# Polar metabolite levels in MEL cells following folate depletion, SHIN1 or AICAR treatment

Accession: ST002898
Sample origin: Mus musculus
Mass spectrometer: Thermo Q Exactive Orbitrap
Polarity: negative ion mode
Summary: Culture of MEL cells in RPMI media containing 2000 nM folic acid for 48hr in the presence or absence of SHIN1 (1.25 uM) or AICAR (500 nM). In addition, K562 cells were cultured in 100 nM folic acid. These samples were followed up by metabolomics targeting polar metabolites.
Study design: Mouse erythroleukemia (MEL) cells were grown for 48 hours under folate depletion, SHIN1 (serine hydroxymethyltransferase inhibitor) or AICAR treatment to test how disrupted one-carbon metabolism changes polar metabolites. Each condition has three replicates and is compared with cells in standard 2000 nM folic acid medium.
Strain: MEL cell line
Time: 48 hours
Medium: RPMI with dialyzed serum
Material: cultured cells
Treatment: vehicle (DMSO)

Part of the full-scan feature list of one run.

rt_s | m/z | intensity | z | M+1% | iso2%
585 | 324.065 | 1.2e5 | - | - | -
585 | 157.014 | 1.1e5 | - | - | -
585 | 375.068 | 8.1e4 | - | - | -
585 | 208.046 | 6.9e4 | - | - | -
587 | 278.056 | 8.5e5 | - | - | -
587 | 146.038 | 6.0e5 | - | - | -
587 | 323.042 | 4.7e5 | - | - | -
587 | 353.053 | 3.2e5 | - | - | -
587 | 314.051 | 3.2e5 | - | - | -
587 | 337.062 | 2.9e5 | - | - | -
587 | 110.985 | 2.8e5 | - | - | -
587 | 353.072 | 2.5e5 | - | - | -
587 | 315.035 | 2.3e5 | - | - | -
587 | 259.009 | 2.0e5 | - | - | -
587 | 145.998 | 2.0e5 | - | - | -
587 | 249.042 | 1.9e5 | - | - | -
587 | 235.045 | 1.9e5 | - | - | -
587 | 321.046 | 1.8e5 | - | - | -
587 | 338.073 | 1.8e5 | - | - | -
587 | 305.032 | 1.7e5 | - | - | -
587 | 313.067 | 1.7e5 | - | - | -
587 | 347.043 | 1.6e5 | - | - | -
587 | 217.035 | 1.6e5 | - | - | -
587 | 170.009 | 1.5e5 | - | - | -
587 | 146.035 | 1.5e5 | - | - | -
587 | 416.083 | 1.3e5 | - | - | -
587 | 317.032 | 1.3e5 | - | - | -
587 | 423.029 | 1.2e5 | - | - | -
587 | 287.004 | 1.1e5 | - | - | -
587 | 258.061 | 1.1e5 | - | - | -
587 | 240.051 | 1.0e5 | - | - | -
587 | 337.050 | 9.1e4 | - | - | -
587 | 372.971 | 8.8e4 | - | - | -
587 | 281.248 | 8.6e4 | - | - | -
587 | 308.062 | 8.1e4 | - | - | -
587 | 258.025 | 7.5e4 | - | - | -
587 | 282.993 | 7.4e4 | - | - | -
587 | 494.095 | 7.2e4 | - | - | -
587 | 217.046 | 7.0e4 | - | - | -
589 | 323.062 | 8.4e5 | - | - | -
